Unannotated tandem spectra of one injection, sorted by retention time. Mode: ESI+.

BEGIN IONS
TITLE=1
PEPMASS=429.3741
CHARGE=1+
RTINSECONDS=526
57.0705 415
69.0704 632
71.0860 439
81.0702 999
83.0858 323
85.1015 281
95.0857 790
97.1015 278
107.0857 268
109.1013 398
123.1167 236
135.1166 241
157.1008 229
159.1165 321
165.0907 714
175.1113 456
411.3617 478
429.3718 702
END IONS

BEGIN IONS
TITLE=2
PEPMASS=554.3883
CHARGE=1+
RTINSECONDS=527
60.0454 209
121.1020 53
162.0559 108
174.0560 54
176.0716 178
188.0717 139
202.0874 117
216.1032 74
252.1034 138
266.1190 207
268.1345 74
294.1506 512
295.1544 66
308.1663 999
309.1696 148
312.1610 228
326.1769 405
327.1806 63
END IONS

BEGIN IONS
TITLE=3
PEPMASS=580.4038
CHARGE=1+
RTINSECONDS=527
121.1021 51
162.0560 81
174.0561 44
176.0717 207
188.0715 124
202.0875 110
216.1033 99
228.1030 44
252.1035 101
256.1349 57
266.1191 232
268.1349 63
294.1505 342
308.1663 999
309.1697 127
312.1614 155
326.1768 426
327.1799 55
END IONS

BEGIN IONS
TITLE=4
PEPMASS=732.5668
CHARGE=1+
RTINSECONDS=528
57.0711 75
60.0456 999
67.0554 97
69.0709 95
81.0711 135
83.0866 92
95.0867 145
97.1023 89
107.0868 82
109.1023 81
119.0867 88
121.1025 79
133.1023 95
250.2546 73
262.2548 549
263.2353 77
280.2657 446
298.2763 196
END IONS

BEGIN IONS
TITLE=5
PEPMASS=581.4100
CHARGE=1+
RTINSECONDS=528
121.1022 53
162.0561 65
176.0720 252
188.0719 163
202.0879 115
216.1035 95
252.1039 84
256.1350 56
266.1195 264
267.1229 86
268.1353 71
294.1509 227
295.1543 92
308.1668 999
309.1700 425
312.1617 103
326.1774 417
327.1806 178
END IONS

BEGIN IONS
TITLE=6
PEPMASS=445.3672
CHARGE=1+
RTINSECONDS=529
55.0548 354
57.0705 956
69.0704 945
71.0860 772
81.0704 524
83.0859 741
85.1014 381
95.0857 489
97.1013 461
109.1012 291
137.0595 998
139.0752 676
151.0751 619
165.0910 800
177.0909 999
179.0704 425
203.1059 303
417.3712 365
END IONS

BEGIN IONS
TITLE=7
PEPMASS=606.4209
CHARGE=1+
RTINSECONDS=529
121.1022 29
176.0721 179
188.0721 92
202.0880 63
216.1035 74
228.1038 38
256.1353 49
266.1196 193
267.1228 23
268.1354 67
284.1302 21
294.1517 21
308.1669 999
309.1705 123
326.1776 443
327.1810 57
END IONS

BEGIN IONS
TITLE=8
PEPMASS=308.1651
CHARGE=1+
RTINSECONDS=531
95.0863 16
105.0704 16
121.1017 25
133.1015 27
176.0714 35
188.0712 170
202.0867 50
212.0715 25
214.0866 27
216.1025 160
226.0872 22
228.1027 93
252.1028 24
266.1182 596
267.1213 74
280.1346 53
290.1553 18
308.1654 999
END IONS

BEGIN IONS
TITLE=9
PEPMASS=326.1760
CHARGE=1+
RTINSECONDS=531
62.0609 73
121.1017 48
176.0711 530
177.0744 45
188.0712 260
202.0871 130
216.1022 59
223.1452 35
228.1011 35
256.1341 28
266.1180 150
268.1339 49
270.1126 31
284.1292 27
298.1811 31
308.1655 293
309.1685 35
326.1760 999
END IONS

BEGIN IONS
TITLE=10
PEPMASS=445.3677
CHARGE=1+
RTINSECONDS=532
55.0549 189
57.0706 450
69.0705 557
71.0860 384
81.0703 282
83.0860 459
85.1017 210
95.0859 281
97.1016 308
107.0857 169
111.1169 155
137.0596 308
139.0753 530
151.0753 220
165.0545 243
165.0910 306
177.0910 999
203.1064 159
END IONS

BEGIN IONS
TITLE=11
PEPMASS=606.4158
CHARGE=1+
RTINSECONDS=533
63.9007 40
121.1017 26
176.0709 184
188.0711 87
202.0866 64
216.1024 91
228.1021 37
256.1336 45
266.1179 181
268.1339 62
308.1651 999
309.1686 129
326.1756 430
327.1787 55
END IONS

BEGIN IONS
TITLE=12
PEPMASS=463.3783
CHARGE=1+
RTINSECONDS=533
57.0707 334
69.0706 361
71.0863 219
81.0706 161
83.0861 321
95.0860 170
97.1018 221
125.0600 140
137.0602 263
139.0756 462
149.0964 160
165.0549 192
167.0703 151
177.0913 999
179.0705 232
403.3590 172
417.3741 137
445.3691 281
END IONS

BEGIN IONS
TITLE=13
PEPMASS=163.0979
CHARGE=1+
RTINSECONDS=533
54.0346 761
80.0374 44
81.0453 584
82.0530 31
95.0609 106
97.0763 64
107.0858 67
113.9639 50
120.0558 21
121.0640 82
121.0760 48
121.1012 35
122.0715 982
123.0793 54
135.1042 47
136.0870 513
140.0819 61
163.0980 999
END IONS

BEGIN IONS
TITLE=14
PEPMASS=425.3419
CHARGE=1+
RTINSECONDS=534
55.0549 83
57.0706 90
69.0705 439
81.0704 289
83.0860 149
95.0859 270
97.1015 92
107.0858 94
109.1014 201
123.1170 112
135.1169 66
149.0960 68
164.0836 126
165.0910 999
177.0907 70
191.1069 80
203.1063 150
205.1225 122
END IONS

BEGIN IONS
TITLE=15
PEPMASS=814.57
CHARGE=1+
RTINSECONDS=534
435.2561 28
447.2174 46
448.2192 24
461.2335 72
462.2374 61
507.2784 82
508.2805 36
534.2633 239
535.2706 999
536.2739 513
537.2771 59
END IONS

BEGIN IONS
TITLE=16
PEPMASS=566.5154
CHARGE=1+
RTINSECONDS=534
55.0550 180
60.0452 999
67.0549 487
69.0706 351
70.0658 165
79.0549 266
81.0705 641
83.0861 418
93.0704 325
95.0860 784
97.1016 202
107.0859 227
109.1016 493
121.1015 414
135.1170 272
264.2687 534
282.2793 745
311.2950 210
END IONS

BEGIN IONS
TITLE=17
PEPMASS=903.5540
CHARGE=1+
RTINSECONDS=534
121.1016 26
133.0650 22
162.0550 78
174.0551 35
188.0713 30
202.0865 45
242.1173 28
252.1021 127
254.1177 34
294.1490 999
295.1525 109
311.2948 55
312.1595 408
313.1629 51
537.2515 21
END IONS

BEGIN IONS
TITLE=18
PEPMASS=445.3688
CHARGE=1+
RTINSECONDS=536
55.0551 216
57.0707 529
69.0706 734
71.0863 366
81.0705 510
83.0862 585
85.1018 203
93.0704 203
95.0861 425
97.1017 445
107.0861 262
109.1017 258
111.1172 232
121.1016 181
135.1170 197
139.0756 999
165.0551 193
165.0915 316
END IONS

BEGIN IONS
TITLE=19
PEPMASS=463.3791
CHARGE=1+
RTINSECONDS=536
55.0550 268
57.0706 659
69.0705 658
71.0861 432
81.0703 279
83.0860 597
95.0860 339
97.1014 392
109.1014 344
125.0599 360
137.0598 825
139.0756 398
167.0704 267
177.0909 999
179.0701 550
180.0780 279
417.3734 612
445.3656 408
END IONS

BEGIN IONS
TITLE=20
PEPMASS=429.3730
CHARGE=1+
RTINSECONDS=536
57.0706 212
69.0706 135
71.0862 162
81.0705 82
83.0861 74
85.1017 110
95.0859 139
109.1015 70
149.0963 109
163.1117 167
164.0837 82
165.0910 999
166.0939 82
177.0909 144
191.1068 174
205.1226 134
219.1379 63
311.2934 90
END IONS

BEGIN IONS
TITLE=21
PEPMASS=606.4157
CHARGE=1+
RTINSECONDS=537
81.0705 35
93.0706 44
95.0861 42
121.1018 33
133.1011 34
176.0709 183
188.0706 72
202.0864 62
216.1027 56
228.1021 43
256.1336 43
266.1180 163
268.1341 71
308.1647 999
309.1683 89
326.1754 408
327.1788 54
606.4219 20
END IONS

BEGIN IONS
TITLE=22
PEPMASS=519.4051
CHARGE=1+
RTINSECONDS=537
57.0341 260
57.0706 380
69.0705 317
71.0862 215
81.0704 218
83.0859 207
95.0858 154
103.0395 272
151.0755 348
165.0912 999
175.0753 139
177.0911 285
189.0906 276
191.1066 198
203.1070 999
205.1221 207
217.1221 202
428.3643 151
END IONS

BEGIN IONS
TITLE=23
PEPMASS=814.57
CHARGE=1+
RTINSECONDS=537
63.9400 22
435.2537 25
447.2170 47
448.2213 26
461.2335 82
462.2375 70
507.2777 90
508.2794 43
534.2626 246
535.2698 999
536.2734 515
537.2766 61
END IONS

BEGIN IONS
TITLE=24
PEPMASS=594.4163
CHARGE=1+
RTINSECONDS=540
121.1014 47
162.0551 177
174.0550 94
188.0709 60
202.0865 74
214.0863 32
242.1177 40
252.1021 203
254.1178 61
270.1125 27
294.1491 999
295.1524 111
312.1597 482
313.1632 55
330.1704 30
END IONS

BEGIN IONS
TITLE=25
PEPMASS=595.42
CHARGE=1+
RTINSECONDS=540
121.1014 59
162.0551 211
163.0591 29
174.0551 112
188.0708 78
202.0864 88
214.0865 38
242.1181 48
252.1020 243
253.1059 56
254.1180 68
270.1122 25
294.1491 999
295.1525 345
296.1543 21
312.1597 475
313.1630 167
330.1690 26
END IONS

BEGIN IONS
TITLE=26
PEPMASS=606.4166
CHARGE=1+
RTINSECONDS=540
121.1019 26
176.0713 383
177.0749 22
188.0713 113
216.1022 29
266.1187 61
298.1816 27
308.1656 257
309.1686 28
326.1763 999
327.1794 117
END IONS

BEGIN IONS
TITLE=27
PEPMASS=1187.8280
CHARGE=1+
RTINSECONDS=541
162.0554 92
174.0555 42
188.0712 32
202.0869 38
242.1183 28
252.1027 101
254.1183 37
294.1498 999
295.1530 95
312.1604 557
313.1637 52
330.1711 56
END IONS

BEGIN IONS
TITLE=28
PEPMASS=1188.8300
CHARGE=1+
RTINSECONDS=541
162.0553 99
174.0553 48
188.0710 34
202.0866 40
242.1179 30
252.1024 115
254.1180 38
294.1495 999
295.1527 239
312.1601 544
313.1633 129
330.1707 49
END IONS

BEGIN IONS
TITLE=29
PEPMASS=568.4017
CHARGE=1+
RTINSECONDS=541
121.1015 49
162.0552 192
174.0553 112
188.0710 85
202.0866 75
214.0865 38
242.1177 45
252.1023 245
253.1057 26
254.1179 69
270.1130 32
294.1494 999
295.1526 127
308.1657 24
312.1599 461
313.1633 61
330.1696 29
END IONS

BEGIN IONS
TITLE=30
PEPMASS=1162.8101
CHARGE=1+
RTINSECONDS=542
162.0548 102
174.0547 46
188.0704 35
202.0860 36
242.1172 32
252.1016 106
254.1172 36
294.1485 999
295.1518 235
312.1591 526
313.1623 125
330.1696 55
END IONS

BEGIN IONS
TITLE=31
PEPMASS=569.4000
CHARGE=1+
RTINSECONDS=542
121.1013 68
162.0548 233
163.0583 28
174.0548 140
188.0705 88
202.0861 97
214.0862 49
242.1172 49
252.1017 288
253.1049 64
254.1175 80
270.1121 33
294.1486 999
295.1519 316
308.1640 40
312.1591 458
313.1625 141
330.1699 26
END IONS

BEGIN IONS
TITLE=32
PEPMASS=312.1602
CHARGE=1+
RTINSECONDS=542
109.0652 23
121.1016 65
123.1174 27
151.1121 34
162.0554 516
163.0590 30
174.0554 234
188.0711 108
202.0868 57
214.0869 33
252.1025 155
254.1183 43
256.0974 27
270.1134 31
284.1648 27
294.1495 218
295.1534 29
312.1602 999
END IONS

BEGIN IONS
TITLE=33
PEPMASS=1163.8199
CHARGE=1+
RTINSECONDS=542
121.1016 25
162.0552 114
163.0587 25
174.0552 50
188.0709 35
202.0866 44
242.1180 30
252.1023 113
253.1055 42
254.1181 38
294.1494 999
295.1526 514
296.1554 71
312.1600 556
313.1632 276
314.1660 41
330.1706 60
331.1736 30
END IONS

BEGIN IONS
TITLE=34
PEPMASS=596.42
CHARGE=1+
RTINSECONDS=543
121.1016 92
162.0552 330
163.0588 107
174.0553 156
175.0588 62
188.0710 95
202.0866 95
203.0901 61
252.1024 226
253.1056 206
254.1177 60
294.1494 854
295.1527 999
296.1555 175
309.1683 62
312.1599 523
313.1633 627
314.1664 123
END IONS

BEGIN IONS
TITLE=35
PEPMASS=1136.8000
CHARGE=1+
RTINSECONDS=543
162.0552 88
174.0551 41
188.0710 32
202.0867 34
242.1181 26
252.1023 99
254.1180 38
294.1494 999
295.1526 239
312.1600 548
313.1632 135
330.1705 59
END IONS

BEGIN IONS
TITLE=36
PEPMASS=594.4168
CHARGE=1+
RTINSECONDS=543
121.1013 64
162.0550 294
174.0551 109
188.0704 70
202.0864 84
214.0861 35
242.1182 44
252.1020 220
254.1174 63
266.1182 31
270.1125 30
294.1490 999
295.1523 118
308.1644 76
312.1596 833
313.1630 103
326.1759 32
330.1711 26
END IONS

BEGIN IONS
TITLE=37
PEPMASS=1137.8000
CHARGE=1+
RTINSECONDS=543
121.1014 21
162.0550 107
163.0585 22
174.0548 44
188.0707 40
202.0863 40
242.1174 27
252.1021 98
253.1053 40
254.1178 36
294.1490 999
295.1523 504
296.1552 69
312.1596 553
313.1628 279
314.1658 45
330.1700 53
331.1733 27
END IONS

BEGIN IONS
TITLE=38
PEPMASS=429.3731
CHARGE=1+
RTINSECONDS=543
57.0707 200
69.0706 50
71.0863 123
81.0706 57
83.0861 41
85.1019 81
95.0861 52
109.1018 44
149.0964 107
163.1119 118
165.0913 999
166.0945 76
175.1120 42
177.0913 133
191.1070 163
201.1274 26
205.1227 121
219.1392 38
END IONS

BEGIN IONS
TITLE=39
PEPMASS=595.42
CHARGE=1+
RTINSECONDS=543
121.1015 75
162.0552 443
163.0589 63
174.0552 180
188.0709 83
202.0865 88
214.0865 43
242.1179 42
252.1023 253
253.1056 63
254.1186 50
270.1132 30
294.1494 926
295.1527 337
308.1648 73
312.1600 999
313.1633 358
314.1654 35
END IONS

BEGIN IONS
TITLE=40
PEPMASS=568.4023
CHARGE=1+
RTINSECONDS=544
63.9756 64
121.1021 66
162.0561 401
174.0561 148
188.0721 63
200.0719 25
202.0877 78
214.0877 33
242.1200 38
252.1037 242
253.1076 24
254.1200 51
284.1668 25
294.1509 912
295.1544 122
308.1657 25
312.1617 999
313.1652 114
END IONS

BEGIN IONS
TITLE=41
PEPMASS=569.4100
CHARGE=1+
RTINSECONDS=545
89.0602 35
121.1014 78
151.1121 27
162.0551 404
163.0585 53
174.0551 170
188.0706 88
202.0865 90
214.0864 46
242.1178 51
252.1021 291
253.1054 75
254.1180 66
270.1129 33
294.1491 999
295.1524 292
312.1597 831
313.1629 275
END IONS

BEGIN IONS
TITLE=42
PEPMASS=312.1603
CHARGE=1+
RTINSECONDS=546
57.0706 30
95.0859 19
98.0969 52
109.0652 19
121.1017 75
151.1119 35
162.0551 523
163.0582 16
174.0551 208
188.0708 75
202.0866 59
212.0718 14
252.1020 131
254.1172 19
270.1131 37
284.1647 17
294.1487 179
312.1597 999
END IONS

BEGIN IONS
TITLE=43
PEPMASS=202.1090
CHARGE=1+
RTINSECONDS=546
68.0502 24
79.0296 43
93.0452 35
119.0606 28
120.0558 145
121.0642 40
134.0715 33
145.1011 22
159.1168 22
161.0822 999
162.0865 55
179.0928 57
188.0833 28
202.1088 93
END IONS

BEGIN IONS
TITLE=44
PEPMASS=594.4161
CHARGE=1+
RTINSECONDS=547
121.1013 64
162.0550 277
174.0551 114
188.0705 80
202.0864 75
214.0859 38
242.1179 39
252.1018 217
254.1177 53
266.1175 25
270.1124 29
294.1489 999
295.1523 126
308.1646 57
312.1595 782
313.1627 87
326.1749 39
330.1679 23
END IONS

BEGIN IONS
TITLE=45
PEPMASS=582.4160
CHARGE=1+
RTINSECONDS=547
81.0704 21
107.0857 31
109.1016 52
121.1012 34
176.0706 323
177.0743 25
188.0706 148
200.0706 109
202.0861 26
214.0872 21
216.1009 63
266.1175 157
267.1219 24
284.1645 75
308.1646 373
309.1679 54
326.1751 999
327.1786 114
END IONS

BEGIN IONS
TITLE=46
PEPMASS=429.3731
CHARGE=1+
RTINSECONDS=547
57.0707 188
63.9849 67
69.0706 97
71.0863 125
81.0706 52
85.1018 66
95.0862 76
109.1016 48
149.0965 116
163.1119 122
164.0834 63
165.0913 999
166.0946 93
175.1119 49
177.0915 127
191.1069 131
205.1229 147
219.1386 47
END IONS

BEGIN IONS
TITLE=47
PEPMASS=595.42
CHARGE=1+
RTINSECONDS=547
63.9726 118
121.1013 89
162.0547 294
174.0549 135
188.0708 108
202.0859 78
214.0866 40
242.1174 47
252.1015 243
253.1056 54
254.1179 63
294.1486 999
295.1520 313
308.1636 118
309.1686 33
312.1593 665
313.1624 243
326.1741 46
END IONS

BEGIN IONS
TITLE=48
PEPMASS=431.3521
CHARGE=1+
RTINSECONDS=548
57.0707 316
69.0706 104
71.0862 247
81.0705 80
83.0861 83
85.1018 136
95.0861 103
97.1016 67
151.0756 338
165.0548 152
165.0913 158
167.0705 999
177.0913 76
179.0707 81
189.0913 118
193.0862 133
203.1070 84
207.1019 143
END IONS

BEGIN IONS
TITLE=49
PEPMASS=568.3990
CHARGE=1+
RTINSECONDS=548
89.0602 30
109.1015 26
121.1015 66
162.0552 256
174.0552 137
188.0708 63
202.0864 77
214.0864 42
242.1180 44
252.1021 251
253.1049 26
254.1182 77
270.1130 30
294.1491 999
295.1523 112
312.1598 602
313.1627 71
330.1708 27
END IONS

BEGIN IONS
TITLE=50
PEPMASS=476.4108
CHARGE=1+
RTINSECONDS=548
57.0706 281
69.0706 88
71.0861 202
81.0703 58
83.0861 77
85.1018 165
95.0860 89
97.1016 63
109.1015 58
151.0755 249
165.0549 55
165.0914 86
167.0704 999
179.0703 74
181.0863 67
193.0861 160
207.1027 74
217.1224 55
END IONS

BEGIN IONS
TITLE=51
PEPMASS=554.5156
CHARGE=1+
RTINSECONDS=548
57.0707 176
60.0452 990
67.0549 425
69.0706 388
70.0658 182
79.0548 220
81.0705 513
83.0862 418
93.0704 321
95.0860 562
97.1017 285
107.0859 240
109.1016 305
121.1015 484
135.1170 347
264.2687 675
282.2794 999
536.5038 224
END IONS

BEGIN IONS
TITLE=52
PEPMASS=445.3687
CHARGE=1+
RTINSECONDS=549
55.0551 329
57.0707 720
69.0706 999
71.0863 490
81.0705 526
83.0862 642
85.1018 268
93.0705 216
95.0861 466
97.1019 600
107.0862 263
109.1015 345
111.1173 308
139.0757 943
151.0758 457
165.0913 779
177.0909 233
203.1072 388
END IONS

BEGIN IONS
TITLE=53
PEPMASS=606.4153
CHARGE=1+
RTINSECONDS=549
69.0704 85
83.0859 75
95.0859 55
97.1014 62
162.0548 116
188.0706 54
252.1017 159
254.1169 54
294.1485 973
295.1517 106
306.1487 65
308.1643 74
312.1590 624
313.1625 78
570.3947 125
588.4044 999
589.4077 299
606.4150 522
END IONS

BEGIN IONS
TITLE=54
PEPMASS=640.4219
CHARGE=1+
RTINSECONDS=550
120.0445 72
133.1013 92
174.0550 89
176.0707 163
188.0707 102
202.0863 62
216.1019 62
252.1026 59
266.1176 120
280.1696 166
294.1487 234
306.1489 76
308.1648 999
309.1674 106
324.1597 669
325.1630 80
326.1753 531
327.1781 67
END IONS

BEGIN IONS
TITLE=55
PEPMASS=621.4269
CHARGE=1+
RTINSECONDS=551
121.1013 25
133.1014 35
151.1117 22
176.0708 153
188.0706 60
202.0864 52
216.1022 56
228.1021 25
256.1328 48
266.1175 123
268.1331 52
284.1286 22
294.1490 39
308.1647 999
309.1677 124
326.1752 449
327.1786 59
END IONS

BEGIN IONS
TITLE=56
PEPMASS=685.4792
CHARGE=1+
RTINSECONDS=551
133.1012 24
176.0707 80
188.0712 25
202.0862 32
216.1028 31
256.1331 32
266.1173 65
268.1333 38
294.1486 34
308.1647 999
309.1682 113
326.1753 533
327.1784 60
344.1875 25
END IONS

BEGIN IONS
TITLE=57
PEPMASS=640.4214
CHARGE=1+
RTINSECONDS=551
133.1011 72
174.0550 65
176.0705 186
188.0703 86
202.0857 60
216.1020 52
256.1330 47
266.1173 150
268.1331 59
280.1693 99
294.1485 167
306.1492 57
308.1642 999
309.1676 347
324.1592 337
325.1629 101
326.1747 482
327.1779 143
END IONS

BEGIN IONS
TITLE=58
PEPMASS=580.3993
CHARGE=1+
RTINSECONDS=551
121.1013 37
133.1012 22
176.0706 250
188.0705 146
202.0861 101
214.0863 24
216.1018 99
228.1018 51
256.1331 58
266.1173 275
267.1206 29
268.1329 83
270.1124 25
284.1280 30
308.1643 999
309.1677 130
326.1749 399
327.1780 55
END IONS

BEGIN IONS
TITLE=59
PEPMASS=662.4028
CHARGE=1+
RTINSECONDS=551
133.1012 42
176.0705 119
188.0705 38
202.0860 42
216.1017 41
256.1331 58
266.1180 82
268.1325 55
294.1487 45
308.1643 999
309.1677 108
324.1594 74
326.1749 498
327.1777 64
406.1624 79
590.3813 135
602.3820 81
662.4022 493
END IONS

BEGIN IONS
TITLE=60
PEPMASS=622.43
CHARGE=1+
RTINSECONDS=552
95.0858 27
133.1012 49
151.1118 31
176.0705 158
177.0738 28
188.0705 88
202.0863 68
216.1020 68
228.1016 39
256.1332 51
266.1175 141
267.1206 30
268.1336 69
294.1482 36
308.1644 999
309.1676 297
326.1749 425
327.1781 163
END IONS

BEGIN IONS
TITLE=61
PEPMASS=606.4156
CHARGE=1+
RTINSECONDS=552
69.0705 96
81.0702 72
83.0858 82
95.0860 84
97.1015 73
162.0547 105
188.0703 71
252.1013 162
294.1485 941
295.1526 121
306.1490 89
308.1636 86
312.1591 640
313.1624 83
570.3950 121
588.4045 999
589.4080 269
606.4150 483
END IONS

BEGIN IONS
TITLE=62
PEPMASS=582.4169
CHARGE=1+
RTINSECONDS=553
121.1014 82
162.0550 216
174.0551 122
176.0708 241
188.0707 195
202.0865 184
216.1025 87
252.1023 239
266.1181 203
267.1208 145
294.1490 999
295.1531 100
308.1648 647
309.1680 452
310.1714 91
312.1595 496
326.1754 376
327.1791 233
END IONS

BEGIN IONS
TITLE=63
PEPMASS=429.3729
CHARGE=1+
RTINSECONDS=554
57.0706 196
69.0705 71
71.0862 159
81.0704 63
83.0861 50
85.1018 88
95.0860 71
109.1015 43
149.0960 97
163.1118 158
164.0836 63
165.0911 999
166.0945 75
175.1120 60
177.0911 142
191.1066 121
205.1226 129
219.1381 53
END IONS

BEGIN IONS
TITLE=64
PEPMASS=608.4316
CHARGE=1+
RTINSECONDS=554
64.0233 34
121.1012 37
176.0705 171
188.0705 84
202.0861 64
216.1018 79
228.1019 31
252.1017 21
256.1330 52
266.1170 178
267.1209 23
268.1330 69
294.1482 52
308.1643 999
309.1676 138
312.1597 50
326.1748 469
327.1784 62
END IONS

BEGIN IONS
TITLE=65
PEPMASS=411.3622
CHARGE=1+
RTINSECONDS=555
57.0706 62
69.0705 76
71.0861 70
81.0703 688
83.0859 49
85.1016 54
93.0703 58
95.0859 155
97.1016 51
107.0494 141
107.0856 79
109.1014 82
121.1013 59
135.1167 65
149.1322 55
157.1012 98
163.1481 132
411.3621 999
END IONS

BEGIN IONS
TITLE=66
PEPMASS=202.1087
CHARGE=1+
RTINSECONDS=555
68.0500 34
79.0296 57
93.0449 43
119.0603 32
120.0558 146
121.0639 46
134.0714 37
145.1012 26
161.0821 999
162.0871 47
175.0980 26
179.0930 78
188.0835 37
202.1086 109
END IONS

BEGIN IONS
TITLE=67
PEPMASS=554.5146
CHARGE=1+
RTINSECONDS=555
57.0707 146
60.0451 999
67.0548 386
69.0705 290
70.0657 139
79.0547 229
81.0704 462
83.0861 339
93.0703 310
95.0859 488
97.1016 221
107.0857 213
109.1014 235
121.1013 464
135.1169 311
264.2685 563
282.2790 888
536.5043 207
END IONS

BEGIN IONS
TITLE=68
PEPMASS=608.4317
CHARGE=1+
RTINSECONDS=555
121.1013 32
176.0706 201
177.0740 24
188.0705 109
202.0861 83
216.1021 79
228.1018 43
256.1333 55
266.1175 200
267.1208 47
268.1332 63
270.1124 20
308.1645 999
309.1678 335
310.1704 22
326.1750 429
327.1784 153
END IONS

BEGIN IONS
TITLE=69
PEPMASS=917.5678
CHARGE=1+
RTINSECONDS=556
121.1016 23
162.0551 23
176.0706 66
188.0705 52
202.0864 45
216.1016 36
252.1023 29
256.1336 35
266.1176 112
268.1337 40
294.1488 208
295.1532 23
308.1646 999
309.1678 129
312.1595 114
326.1752 350
327.1785 47
END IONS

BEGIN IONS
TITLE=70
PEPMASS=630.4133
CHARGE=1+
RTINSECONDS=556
74.0971 8
81.0704 10
121.1017 9
176.0708 23
188.0712 7
202.0864 20
216.1021 9
256.1337 23
266.1179 27
268.1341 19
308.1643 289
309.1686 30
326.1763 53
330.1462 155
331.1503 17
348.1570 358
349.1614 34
630.4127 999
END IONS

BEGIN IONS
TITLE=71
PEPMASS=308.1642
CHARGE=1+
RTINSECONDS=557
105.0698 16
107.0856 17
121.1015 31
133.1013 19
176.0703 35
188.0706 158
202.0865 56
212.0707 27
214.0862 29
216.1019 140
226.0864 16
228.1019 93
252.1022 39
266.1175 644
267.1207 73
280.1334 40
290.1543 19
308.1645 999
END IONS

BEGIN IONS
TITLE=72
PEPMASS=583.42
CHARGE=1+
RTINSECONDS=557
121.1015 37
176.0706 249
177.0739 42
188.0707 139
202.0862 96
216.1020 90
228.1018 49
256.1333 59
266.1175 254
267.1210 76
268.1334 74
284.1281 29
294.1486 42
308.1646 999
309.1679 425
310.1707 31
326.1750 422
327.1783 170
END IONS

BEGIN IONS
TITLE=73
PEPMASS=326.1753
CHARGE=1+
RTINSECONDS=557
64.0270 41
121.1012 33
123.1171 25
176.0708 515
177.0740 31
188.0708 246
202.0863 128
214.0862 24
216.1020 67
228.1015 34
266.1176 130
268.1335 50
270.1131 25
284.1282 28
298.1800 38
308.1646 268
309.1681 37
326.1753 999
END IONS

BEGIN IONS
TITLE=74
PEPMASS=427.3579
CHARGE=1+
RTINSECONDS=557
55.0551 83
57.0706 120
69.0705 347
71.0861 108
81.0705 97
83.0860 183
85.1017 64
93.0704 63
95.0860 113
97.1013 160
109.1014 100
149.0964 104
164.0833 126
165.0910 999
177.0915 62
191.1066 141
203.1073 112
205.1222 124
END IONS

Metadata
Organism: Euphorbiaceae
Instrument: Q-Exactive Plus
Preparation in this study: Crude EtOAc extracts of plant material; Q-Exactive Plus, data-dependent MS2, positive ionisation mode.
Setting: New Caledonia
Method: Q-Exactive Plus, ddMS2, positive mode
Extract: ethyl acetate
Material: plant crude extract
Title: New Caledonian Euphorbiaceae part1
Repository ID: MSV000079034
